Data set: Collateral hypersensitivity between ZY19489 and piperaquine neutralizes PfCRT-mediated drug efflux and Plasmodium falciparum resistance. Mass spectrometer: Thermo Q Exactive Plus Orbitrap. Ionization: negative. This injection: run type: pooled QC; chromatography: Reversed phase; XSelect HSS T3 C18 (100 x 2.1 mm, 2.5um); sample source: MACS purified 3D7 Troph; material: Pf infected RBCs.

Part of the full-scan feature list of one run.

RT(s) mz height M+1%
810 141.017 1.9e6 -
810 159.103 1.2e6 -
810 218.140 8.3e5 -
811 145.087 6.9e5 8
811 261.074 6.5e5 10
815 141.018 1.6e6 -
818 218.140 8.6e5 -
818 217.004 8.1e5 -
818 129.020 6.7e5 6
819 145.015 2.3e6 -
820 174.957 8.7e5 -
821 145.015 3.0e6 5
823 191.093 2.5e6 -
823 174.957 1.2e6 -
826 191.093 3.1e6 9
827 141.018 1.5e6 -
828 217.004 8.3e5 -
830 174.957 2.0e6 -
830 159.103 1.2e6 -
832 217.004 7.6e5 -
832 565.050 1.7e6 17
834 606.076 9.2e5 17
836 156.947 9.0e5 -
836 218.140 8.1e5 -
837 174.957 2.1e7 -
837 159.103 1.2e6 -
839 156.947 1.1e7 -
839 338.990 9.3e5 8
840 514.954 5.6e5 9
840 174.957 1.0e8 1
840 210.983 9.0e5 4
841 184.986 1.0e7 3
841 200.954 2.7e6 1
841 350.922 5.5e7 2
841 156.946 1.4e7 1
841 360.951 5.2e6 4
841 358.908 3.1e6 2
841 534.872 9.1e5 4
841 370.980 8.4e5 8
841 357.911 7.6e5 -
841 214.969 7.6e5 -
841 199.957 6.1e5 -
842 526.886 2.3e7 4
842 702.851 6.0e6 5
842 878.816 9.3e5 11
842 536.915 7.2e5 6
842 790.834 6.3e5 12
843 550.844 1.0e6 4
843 726.809 7.2e5 6
843 374.880 2.3e6 3
843 174.961 5.8e5 7
847 742.071 5.8e5 27
851 191.020 7.6e5 8
852 174.957 4.7e7 -
852 156.947 5.1e6 -
852 159.103 1.3e6 -
852 214.182 1.1e6 -
852 200.954 9.5e5 -
852 196.939 5.8e5 -
854 214.182 1.2e6 -
854 226.146 6.4e5 -
856 194.928 5.7e6 0
856 272.925 4.7e6 1
856 156.947 4.2e6 -
856 155.072 1.1e6 -
857 156.947 4.0e6 -
857 448.890 1.3e6 -
857 115.040 6.5e5 6
859 246.063 8.6e5 11
860 173.083 1.0e6 -
861 155.072 3.5e6 -
861 298.071 6.5e5 12
862 264.943 8.3e5 4
862 166.976 1.4e6 4
862 218.140 8.5e5 -
863 173.083 1.3e6 -
863 165.020 6.7e5 -
864 155.072 4.6e6 8
864 156.947 2.7e6 -
864 111.082 1.0e6 9
865 165.020 1.1e6 8
865 131.072 8.1e5 8
866 159.103 1.2e6 -
868 174.957 1.8e7 -
868 173.083 1.3e6 -
869 156.947 2.4e6 -
870 426.024 1.5e6 11
872 175.098 2.3e6 10
875 145.087 4.0e6 10
875 143.035 1.2e6 -
876 145.087 5.1e6 8
876 155.072 3.0e6 -
879 143.035 7.2e6 6
879 156.947 1.5e6 -
881 174.957 1.2e7 -
884 143.035 2.1e6 -
888 141.017 1.0e6 5
888 218.140 7.6e5 -
891 159.103 1.3e6 -
893 232.156 5.6e5 13
894 297.135 2.3e6 17
894 343.141 7.2e5 17
894 357.157 4.9e6 19
900 174.957 9.1e6 -
900 145.087 1.9e6 -
900 218.140 7.8e5 -
902 156.947 9.9e5 -
903 305.046 1.0e6 10
904 159.103 1.8e6 -
904 357.157 6.9e6 19
904 297.135 2.8e6 17
904 343.141 9.1e5 19
907 159.103 1.3e7 -
907 157.088 2.3e6 -
910 160.106 2.8e6 8
910 265.128 9.5e5 10
911 159.103 3.4e7 9
911 203.110 1.8e6 8
911 273.114 9.7e5 10
911 319.214 7.2e5 18
911 272.118 7.1e5 7
911 327.200 6.7e5 15
911 247.117 5.7e5 9
911 157.088 3.7e6 8
912 155.072 2.2e6 -
913 165.020 1.5e6 10
916 288.183 2.0e6 16
916 156.104 5.8e5 9
916 187.098 6.6e5 10
918 457.246 8.2e5 21
918 357.157 3.4e7 19
918 297.135 1.0e7 15
918 174.957 9.7e6 -
918 145.087 7.2e6 -
918 343.141 3.7e6 17
918 333.112 1.2e6 16
918 156.947 1.1e6 -
920 443.230 6.0e5 23
920 173.082 1.1e6 -
921 145.087 9.2e6 8
922 174.957 8.7e6 -
922 159.103 7.9e6 -
922 156.947 9.8e5 -
923 173.082 1.4e6 9
923 144.067 1.4e6 7
926 170.083 7.5e5 -
926 481.979 1.7e6 10
927 174.957 8.7e6 -
928 217.072 6.6e5 10
929 170.083 2.2e6 9
929 175.098 2.1e6 9
930 357.157 1.2e7 20
930 343.141 2.0e6 18
930 333.112 1.0e6 16
931 297.135 1.3e7 17
932 521.985 2.1e6 11
936 482.963 5.3e6 10
936 264.953 1.8e7 4
937 440.917 1.5e6 5
937 286.935 5.8e5 4
938 530.913 2.2e6 7
942 744.086 6.0e5 21
944 505.990 2.5e7 13
944 681.955 1.2e6 13
944 527.971 9.5e5 11
945 480.984 6.0e5 10
957 286.240 6.8e5 16
967 357.157 3.9e6 19
967 297.135 3.9e6 17
967 343.141 6.6e5 18
991 319.214 7.7e5 18
993 265.128 6.0e5 10
996 286.240 7.0e5 17
1015 318.155 9.5e5 12
1031 286.240 1.2e6 16
1032 406.281 1.5e6 17
1032 405.284 6.9e5 -
1034 300.255 6.9e6 18
1039 288.183 4.3e6 16
1039 274.167 6.1e5 15
1042 270.245 2.5e6 18
1045 284.188 6.3e5 17
1049 272.188 1.8e6 15
1055 399.324 9.6e5 25
1057 353.050 2.3e6 21
1061 318.155 1.4e6 13
1061 353.282 8.7e5 22
1061 317.159 6.9e5 -
1066 270.245 2.8e6 17
1067 274.203 7.9e5 16
1068 275.027 4.1e6 11
1068 288.183 1.9e6 -
1069 254.141 4.0e6 14
1071 284.188 6.5e5 17
1072 469.293 1.6e6 27
1072 455.314 5.9e5 27
1073 453.299 2.1e7 26
1073 475.280 1.5e6 24
1073 308.149 7.4e5 -
1073 436.320 6.5e5 24
